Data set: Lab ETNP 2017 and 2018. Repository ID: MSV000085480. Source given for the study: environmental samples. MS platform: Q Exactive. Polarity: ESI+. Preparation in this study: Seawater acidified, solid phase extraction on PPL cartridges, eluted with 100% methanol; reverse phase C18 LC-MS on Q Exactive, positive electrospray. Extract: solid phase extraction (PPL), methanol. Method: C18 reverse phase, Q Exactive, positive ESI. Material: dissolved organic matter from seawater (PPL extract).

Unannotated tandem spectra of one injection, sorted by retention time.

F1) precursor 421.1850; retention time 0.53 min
MID-SIZE PEAKS (5 to 25%):
403.2211	403.1683	389.1574	361.1643	343.1908	343.1537	329.1385	325.1805	315.1588	311.1642	311.1275	301.1434	297.1486	283.1690	283.1329	269.1192	255.1377	241.1229	199.1118	157.1011	107.0855
BIG PEAKS (over 25%):
421.1884

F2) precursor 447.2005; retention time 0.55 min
BIG PEAKS (over 25%):
429.1836	415.1727	373.1643	369.2071	369.1664	355.1539	323.1646	309.1473	295.1688	281.1541	267.1384	253.1230	183.1166	171.1170	145.1013	133.1013	133.0647	123.0805	119.0855	109.0647	107.0857	105.0699

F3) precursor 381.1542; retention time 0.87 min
BIG PEAKS (over 25%):
363.1482	349.1380	345.1337	335.1514	331.1224	321.1391	317.1393	303.1253	299.1280	285.1125	275.1288	271.1331	271.0974	257.1173	243.1017	229.1218	229.0854	215.1065	201.0907	199.1115	187.1115	173.0959

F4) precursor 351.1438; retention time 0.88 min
BIG PEAKS (over 25%):
333.1377	319.1276	315.1235	305.1408	291.1292	287.1285	273.1140	259.1333	255.1018	245.1162	241.1222	231.0991	227.1066	217.1218	213.1271	213.0909	203.1058	199.1116	185.0960	173.0959	171.1167	157.1011

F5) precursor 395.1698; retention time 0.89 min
BIG PEAKS (over 25%):
377.1629	377.1253	363.1532	359.1497	345.1366	331.1548	317.1396	317.1031	313.1436	299.1281	289.1080	285.1126	271.1329	271.0971	257.1175	253.1222	243.1017	239.1067	229.1222	215.1066	201.0910	173.0960

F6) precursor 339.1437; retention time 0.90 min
BIG PEAKS (over 25%):
339.1484	321.1352	307.1248	303.1230	293.1393	279.1256	275.1281	261.1127	247.1334	243.1013	233.1166	229.1221	219.1010	215.1069	205.1223	201.0907	191.1062	189.0908	187.1116	177.0909	173.0960	145.1011

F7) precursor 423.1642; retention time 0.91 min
BIG PEAKS (over 25%):
423.1677	405.1560	391.1459	377.1623	373.1302	363.1477	359.1496	345.1347	327.1230	317.1397	313.1439	299.1282	285.1127	281.1173	271.1330	257.1174	253.1224	243.1011	239.1073	225.0921	215.1071	211.1119

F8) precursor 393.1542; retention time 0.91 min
MID-SIZE PEAKS (5 to 25%):
357.1331	333.1365	297.1124	273.1129	255.1382	213.0914	211.1118	199.1116	157.1011
BIG PEAKS (over 25%):
393.1570	375.1457	361.1362	347.1503	329.1389	315.1236	301.1445	287.1286	283.1330	269.1176	255.1018	241.1223	227.1066

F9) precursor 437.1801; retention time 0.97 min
BIG PEAKS (over 25%):
419.1726	405.1633	387.1450	373.1673	359.1497	345.1343	341.1385	327.1228	313.1437	313.1072	299.1279	295.1328	285.1123	281.1172	271.1330	267.1380	257.1170	253.1228	243.1012	239.1075	227.1071	211.1121

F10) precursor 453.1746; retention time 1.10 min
BIG PEAKS (over 25%):
421.1467	403.1314	375.1414	361.1259	357.1695	357.1329	343.1175	329.1380	315.1590	315.1230	297.1485	297.1119	287.1279	283.1329	283.0965	269.1175	255.1018	241.1228	239.1075	227.1071	201.0906	173.0958

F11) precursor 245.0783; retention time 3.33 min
MID-SIZE PEAKS (5 to 25%):
234.7516	227.1429	227.1067	225.9816	217.1215	213.1886	203.1058	203.0704	199.1477	199.1114	193.8943	185.1322	185.0959	171.1174	143.0853	131.0858	99.0441
BIG PEAKS (over 25%):
245.0777

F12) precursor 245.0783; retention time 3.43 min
SMALL PEAKS (up to 5%):
199.0936	143.0861	134.1246
MID-SIZE PEAKS (5 to 25%):
227.1065	217.1230	203.1063	199.1118	185.1318	171.1161	157.1010
BIG PEAKS (over 25%):
245.0781

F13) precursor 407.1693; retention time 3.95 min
BIG PEAKS (over 25%):
389.1585	375.1426	361.1655	343.1527	329.1375	315.1208	301.1408	301.1074	271.1335	255.1018	243.1027	241.1231	213.0908	197.1313	185.0962	173.1336	157.1016	147.0806	133.1012	111.0443	109.0651	99.0442

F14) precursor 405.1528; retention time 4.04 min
SMALL PEAKS (up to 5%):
373.1267	364.1421	359.1879	341.1723	327.1196	313.1423	299.1645	299.1290	295.1320	281.1525	267.1382	193.0470	149.0947	107.0850
MID-SIZE PEAKS (5 to 25%):
387.1822	387.1404	345.1336	257.1157
BIG PEAKS (over 25%):
405.1511

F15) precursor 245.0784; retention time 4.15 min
SMALL PEAKS (up to 5%):
152.8910	145.1021	121.0650
MID-SIZE PEAKS (5 to 25%):
227.1068	203.1038	199.1121	185.1333	185.0948	171.1169	157.1012	147.1160	143.0855
BIG PEAKS (over 25%):
245.0782

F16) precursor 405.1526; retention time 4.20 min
SMALL PEAKS (up to 5%):
364.1408	345.1707	345.1332	313.1439	299.1605	285.1471	267.1382	257.1167	249.1270	241.1217	221.0953	179.1057	169.1015	163.9143	111.9797	95.0856
MID-SIZE PEAKS (5 to 25%):
387.1818	387.1409	373.1271	327.1606	281.1186
BIG PEAKS (over 25%):
405.1514

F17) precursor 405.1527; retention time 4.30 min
SMALL PEAKS (up to 5%):
390.9196	313.1459	303.1168	285.1148	227.1438	215.1068	175.0763	171.1167	162.1967	147.0800	133.1017	83.0493
MID-SIZE PEAKS (5 to 25%):
387.1821	387.1400	373.1702	373.1264	364.1444	327.1599	327.1230	253.1207	239.1058
BIG PEAKS (over 25%):
405.1522

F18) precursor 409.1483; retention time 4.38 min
MID-SIZE PEAKS (5 to 25%):
391.1776	377.1609	377.1217	363.1816	359.1518	345.1703	331.1535	317.1392	313.1436	299.1276	289.1427	285.1486	285.1130	271.1320	271.0981	253.1230	243.1376	243.1020	229.1219	225.1275	171.1166
BIG PEAKS (over 25%):
409.1444

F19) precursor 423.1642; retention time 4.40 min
MID-SIZE PEAKS (5 to 25%):
405.1509	391.1368	387.1810	373.1270	363.1448	359.1860	355.1559	345.1687	345.1324	331.1163	327.1589	313.1438	303.1249	299.1273	285.1484	285.1128	257.1176	241.1226	239.1078	211.1130	201.0909
BIG PEAKS (over 25%):
423.1696

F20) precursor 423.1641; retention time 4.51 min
MID-SIZE PEAKS (5 to 25%):
405.1479	391.1350	373.1657	363.1444	345.1701	345.1323	327.1597	327.1240	313.1063	309.1462	303.1228	299.1287	285.1473	285.1118	271.0969	267.1386	267.1041	239.1075	199.1114	197.0977	183.1168
BIG PEAKS (over 25%):
423.1674

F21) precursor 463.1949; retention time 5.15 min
MID-SIZE PEAKS (5 to 25%):
445.1846	431.1718	390.9023	385.1624	367.1530	357.1704	353.1758	353.1374	339.1228	325.1448	321.1472	293.1526	279.1362	269.1526	215.1072	213.0909	199.1128	187.1117	157.1008	109.0650	95.0852
BIG PEAKS (over 25%):
463.1981

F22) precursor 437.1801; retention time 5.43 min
BIG PEAKS (over 25%):
405.1547	391.1740	387.1444	363.1423	359.1497	341.1743	341.1368	331.1532	327.1603	327.1219	313.1436	299.1286	285.1499	285.1128	281.1177	267.1015	257.1183	253.1231	239.1070	227.1066	173.0965	135.0806

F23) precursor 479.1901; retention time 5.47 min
MID-SIZE PEAKS (5 to 25%):
461.1783	447.1679	401.1588	387.1449	383.1453	359.1487	355.1539	337.1437	327.1591	327.1227	323.1643	323.1292	313.1424	269.1194	227.1065	223.1120	215.1078	189.0912	175.1123	105.0695	93.0701
BIG PEAKS (over 25%):
479.1921

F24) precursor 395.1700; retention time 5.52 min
MID-SIZE PEAKS (5 to 25%):
349.1648	225.1275	213.1278	187.1118
BIG PEAKS (over 25%):
395.1755	377.1565	363.1447	345.1331	335.1499	331.1538	317.1388	303.1225	299.1280	289.1437	285.1454	285.1180	271.1332	257.1176	243.1377	243.1026	229.1225	215.1073

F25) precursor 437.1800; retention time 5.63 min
BIG PEAKS (over 25%):
405.1517	391.1742	387.1450	377.1594	359.1492	341.1775	341.1378	331.1542	327.1588	327.1230	317.1396	313.1435	299.1274	285.1130	281.1169	271.1327	257.1180	253.1217	229.1224	211.1120	199.1122	173.0961

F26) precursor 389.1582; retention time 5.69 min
SMALL PEAKS (up to 5%):
348.1521	339.1232	225.1273	187.1122
MID-SIZE PEAKS (5 to 25%):
371.1866	371.1458	343.1902	343.1540	329.1380	311.1639	311.1260	297.1482	283.1703	283.1326	269.1538	269.1178	265.1223	237.1276	223.1116	209.1327	199.1119
BIG PEAKS (over 25%):
389.1578

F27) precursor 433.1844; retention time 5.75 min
BIG PEAKS (over 25%):
415.1696	401.1583	387.1805	355.1550	341.1398	337.1436	327.1607	313.1441	295.1328	281.1520	281.1181	267.1380	267.1017	253.1231	227.1073	211.1124	209.0969	189.0917	163.0757	161.0966	157.1015	107.0855

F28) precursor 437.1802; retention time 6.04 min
MID-SIZE PEAKS (5 to 25%):
419.1700	405.1525	377.1604	359.1486	345.1336	341.1754	317.1386	313.1439	299.1648	299.1280	285.1119	281.1538	281.1173	271.1329	267.1378	267.1016	253.1209	229.1227	225.1273	211.1114	183.1174
BIG PEAKS (over 25%):
437.1853

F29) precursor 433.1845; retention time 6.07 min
BIG PEAKS (over 25%):
415.1721	401.1573	387.1809	373.1656	369.2087	369.1693	355.1915	355.1544	341.1392	327.1585	313.1434	309.1489	295.1329	267.1380	235.1118	225.1278	211.1120	185.0964	157.1012	145.1013	135.0803	109.0650

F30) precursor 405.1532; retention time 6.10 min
MID-SIZE PEAKS (5 to 25%):
387.1826	373.1664	373.1259	369.1687	359.1861	355.1540	345.1335	341.1749	327.1591	313.1440	309.1480	299.1645	299.1269	285.1486	281.1530	281.1167	267.1383	239.1429	211.1118	197.1324	107.0856
BIG PEAKS (over 25%):
405.1517

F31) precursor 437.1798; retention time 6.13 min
MID-SIZE PEAKS (5 to 25%):
419.1646	405.1501	387.1437	377.1595	369.1703	359.1477	345.1704	345.1332	341.1755	341.1389	331.1548	327.1218	317.1380	313.1431	299.1272	295.1332	271.1327	255.1386	253.1232	239.1068	173.0961
BIG PEAKS (over 25%):
437.1833

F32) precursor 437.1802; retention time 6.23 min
MID-SIZE PEAKS (5 to 25%):
419.1689	405.1529	391.1740	387.1805	359.1484	345.1316	341.1760	341.1377	331.1540	327.1601	327.1230	317.1386	313.1064	299.1288	285.1487	285.1121	271.1335	257.1176	229.1225	215.1068	211.1123
BIG PEAKS (over 25%):
437.1833

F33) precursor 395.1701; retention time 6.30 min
BIG PEAKS (over 25%):
395.1732	377.1560	363.1436	345.1325	335.1491	331.1541	317.1387	303.1229	299.1643	299.1280	289.1432	285.1489	285.1122	275.1286	271.1665	271.1338	257.1173	243.1388	243.1013	239.1080	229.1224	215.1071

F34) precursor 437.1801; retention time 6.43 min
MID-SIZE PEAKS (5 to 25%):
419.2095	419.1681	405.1521	387.1424	359.1467	345.1708	345.1333	341.1749	331.1535	327.1585	313.1440	299.1280	295.1694	285.1128	267.1382	267.1021	253.1225	239.1073	229.1228	157.1015	119.0855
BIG PEAKS (over 25%):
437.1834

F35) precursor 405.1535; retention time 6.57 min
MID-SIZE PEAKS (5 to 25%):
387.1799	373.1657	373.1267	359.1860	345.1691	341.1747	327.1590	313.1440	309.1486	299.1642	299.1283	295.1327	285.1486	281.1536	267.1386	253.1224	243.1017	239.1435	239.1069	161.0964	145.1012
BIG PEAKS (over 25%):
405.1518

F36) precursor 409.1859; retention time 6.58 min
BIG PEAKS (over 25%):
391.1744	377.1598	359.1491	349.1657	345.1703	331.1541	317.1384	313.1444	299.1275	289.1439	285.1487	271.1334	257.1517	257.1172	253.1232	243.1380	229.1218	225.1284	215.1063	211.1117	203.1069	157.1012

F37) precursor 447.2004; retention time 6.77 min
MID-SIZE PEAKS (5 to 25%):
429.1896	415.1769	415.1327	387.1812	369.1696	309.1486	285.1473	267.1364	253.1219	237.1281	225.0918	211.1117	199.1110	199.0752	163.0753	159.1171	157.1017	145.1010	121.1012	119.0857	107.0855
BIG PEAKS (over 25%):
447.2044

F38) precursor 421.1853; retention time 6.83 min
MID-SIZE PEAKS (5 to 25%):
403.1722	389.1598	385.1635	375.1804	361.1657	343.1544	329.1372	325.1438	315.1587	311.1276	297.1488	283.1327	269.1515	269.1206	265.1221	255.1383	241.1229	237.1287	227.1070	173.0964	171.1168
BIG PEAKS (over 25%):
421.1901

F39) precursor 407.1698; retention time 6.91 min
MID-SIZE PEAKS (5 to 25%):
389.2016	375.1417	371.1844	357.1709	347.1478	329.1741	329.1374	315.1212	311.1638	301.1430	297.1476	297.1119	287.1270	283.1691	283.1326	269.1524	269.1175	255.1373	241.1225	227.1077	199.1114
BIG PEAKS (over 25%):
407.1672

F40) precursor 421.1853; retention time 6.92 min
MID-SIZE PEAKS (5 to 25%):
403.1701	389.1574	371.1459	361.1654	343.1537	329.1385	325.1428	315.1596	311.1275	301.1438	297.1491	283.1329	269.1170	265.1222	255.1368	241.1228	237.1271	227.1066	223.1122	213.1277	195.1176
BIG PEAKS (over 25%):
421.1898

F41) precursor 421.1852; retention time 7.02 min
MID-SIZE PEAKS (5 to 25%):
403.1685	389.1576	375.1808	371.1471	361.1658	343.1906	343.1531	329.1383	325.1440	315.1595	311.1636	311.1277	301.1432	297.1482	283.1330	269.1531	269.1173	255.1384	241.1221	213.1274	119.0858
BIG PEAKS (over 25%):
421.1891

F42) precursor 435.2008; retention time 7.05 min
MID-SIZE PEAKS (5 to 25%):
403.1348	399.1809	385.1637	357.1695	343.1546	339.1595	329.1757	325.1437	311.1656	297.1483	279.1383	269.1541	241.1226	227.1067	223.1119	211.1121	195.1172	163.0755	107.0857
BIG PEAKS (over 25%):
435.2053	417.1924	403.1810

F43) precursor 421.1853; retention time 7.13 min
MID-SIZE PEAKS (5 to 25%):
403.1705	389.1974	389.1557	361.1651	357.1693	343.1537	329.1390	325.1436	311.1283	297.1484	287.1281	283.1693	283.1335	269.1535	269.1182	255.1391	241.1225	239.1447	199.1121	167.1065	157.1014
BIG PEAKS (over 25%):
421.1889

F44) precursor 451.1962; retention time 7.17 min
BIG PEAKS (over 25%):
419.1694	415.1725	391.1776	373.1640	359.1482	355.1901	327.1592	313.1438	299.1272	295.1331	281.1535	281.1188	271.1332	267.1383	253.1230	239.1071	227.1067	211.1120	199.1120	133.1014	119.0859	109.0648

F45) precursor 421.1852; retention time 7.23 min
MID-SIZE PEAKS (5 to 25%):
403.1717	389.1555	371.1460	343.1910	343.1542	329.1392	315.1591	311.1277	301.1439	297.1492	283.1696	283.1331	269.1532	269.1189	265.1215	255.1381	241.1225	227.1072	173.0964	157.1014	133.1015
BIG PEAKS (over 25%):
421.1890

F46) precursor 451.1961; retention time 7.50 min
MID-SIZE PEAKS (5 to 25%):
433.1827	419.1706	373.1643	355.1916	355.1535	341.1377	327.1583	313.1437	295.1334	285.1489	281.1176	267.1383	243.1387	225.1274	215.1071	211.1134	175.1121	157.1013	119.0857	107.0856	95.0857
BIG PEAKS (over 25%):
451.2018

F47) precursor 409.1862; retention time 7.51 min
MID-SIZE PEAKS (5 to 25%):
299.1647	253.1228	211.1117
BIG PEAKS (over 25%):
409.1906	377.1592	359.1486	331.1544	317.1396	313.1440	299.1283	285.1491	271.1330	257.1176	243.1391	239.1071	229.1225	225.1283	221.1536	215.1075	201.0913	173.0962	135.0804

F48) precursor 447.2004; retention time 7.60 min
BIG PEAKS (over 25%):
429.1844	415.1741	387.1802	369.1704	365.1733	355.1537	351.1593	341.1754	327.1593	323.1668	309.1482	295.1695	281.1537	209.1330	199.1122	173.0966	145.1009	135.0806	133.1014	119.0857	109.0651	107.0857

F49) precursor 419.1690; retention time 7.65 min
MID-SIZE PEAKS (5 to 25%):
401.1964	387.1801	383.1854	373.1999	369.1713	359.1848	341.1743	327.1591	323.1646	309.1474	295.1691	295.1317	281.1536	267.1385	253.1227	211.1117	199.1119	197.1326	187.1124	171.1173	119.0857
BIG PEAKS (over 25%):
419.1672

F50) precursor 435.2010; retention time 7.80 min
BIG PEAKS (over 25%):
417.1887	403.1724	385.1624	375.1793	357.1703	343.1542	329.1745	325.1427	315.1592	311.1624	297.1485	279.1378	269.1533	269.1176	265.1227	255.1384	241.1228	237.1278	227.1071	209.1333	199.1127	159.0805

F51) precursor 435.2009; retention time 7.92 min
BIG PEAKS (over 25%):
417.1854	403.1733	385.1647	375.1822	357.1691	343.1542	339.1590	325.1803	325.1428	315.1594	311.1268	297.1485	283.1333	269.1536	265.1214	241.1223	209.1329	173.0963	157.1012	123.0808	119.0857	107.0857

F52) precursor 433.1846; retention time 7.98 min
SMALL PEAKS (up to 5%):
397.1983	389.1919	341.1371	337.1791	337.1428	313.1419	171.1168	145.1009	121.1010
MID-SIZE PEAKS (5 to 25%):
415.2123	401.1543	383.1852	355.1930	355.1530	281.1523	267.1363	135.0806	133.1007	119.0855	107.0853	95.0855
BIG PEAKS (over 25%):
433.1814

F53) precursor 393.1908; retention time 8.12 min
MID-SIZE PEAKS (5 to 25%):
357.1672	343.1536	319.1535	287.1279	269.1541	241.1225	237.1271	227.1432	199.1114	157.1014
BIG PEAKS (over 25%):
393.1939	361.1670	333.1690	315.1591	301.1435	297.1490	287.1638	283.1328	273.1489	255.1387	213.1279	171.1168

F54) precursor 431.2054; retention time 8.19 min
BIG PEAKS (over 25%):
413.1949	399.1813	395.1834	371.1454	353.1754	339.1587	335.1646	325.1783	293.1530	251.1435	209.1329	203.1072	189.0909	185.1322	173.0964	171.1163	169.1010	135.0806	123.0805	121.1011	119.0857	107.0859

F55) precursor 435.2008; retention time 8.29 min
MID-SIZE PEAKS (5 to 25%):
403.1746	399.1792	385.1640	357.2075	357.1686	343.1532	325.1441	315.1593	311.1642	297.1483	283.1330	269.1172	255.1372	241.1226	171.1169	161.0961	157.1014	147.0807	145.1014	119.0856	93.0700
BIG PEAKS (over 25%):
435.2067

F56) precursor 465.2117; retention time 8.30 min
BIG PEAKS (over 25%):
415.1727	369.1689	355.1543	327.1599	323.1640	281.1541	271.1334	229.1221	227.1079	215.1074	203.1066	199.1120	173.0967	171.1163	167.0696	159.0806	157.1017	131.0859	121.1011	119.0858	109.1014	95.0855

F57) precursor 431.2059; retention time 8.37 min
BIG PEAKS (over 25%):
413.2350	413.1932	399.1794	353.1741	339.1597	325.1782	297.1478	293.1540	251.1441	227.1077	225.1276	223.1476	223.1129	215.1070	211.1120	159.1165	159.0805	157.1016	145.1012	133.1016	119.0858	107.0858

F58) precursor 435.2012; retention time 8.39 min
MID-SIZE PEAKS (5 to 25%):
417.2305	403.1748	399.1789	385.1634	357.1692	343.1532	339.1588	315.1590	311.1640	297.1490	283.1330	279.1385	269.1537	255.1382	199.1122	195.1177	171.1171	157.1014	133.1013	119.0856	107.0857
BIG PEAKS (over 25%):
435.2064

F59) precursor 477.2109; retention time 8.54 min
MID-SIZE PEAKS (5 to 25%):
445.1852	367.1920	367.1517	267.1388	237.1292	225.1283	199.1120	197.1319	195.1171	173.0962	171.1176	165.0908	159.0803	147.0805	135.0806	121.1016	119.0853	109.1013	109.0650	107.0856	105.0701
BIG PEAKS (over 25%):
477.2148

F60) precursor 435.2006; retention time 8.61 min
MID-SIZE PEAKS (5 to 25%):
403.1749	385.1647	357.1706	343.1536	339.1590	325.1435	315.1592	283.1331	255.1382	241.1221	223.1118	211.1481	209.1330	187.1119	171.1171	159.1172	157.1015	147.0808	121.1012	119.0857	93.0699
BIG PEAKS (over 25%):
435.2044
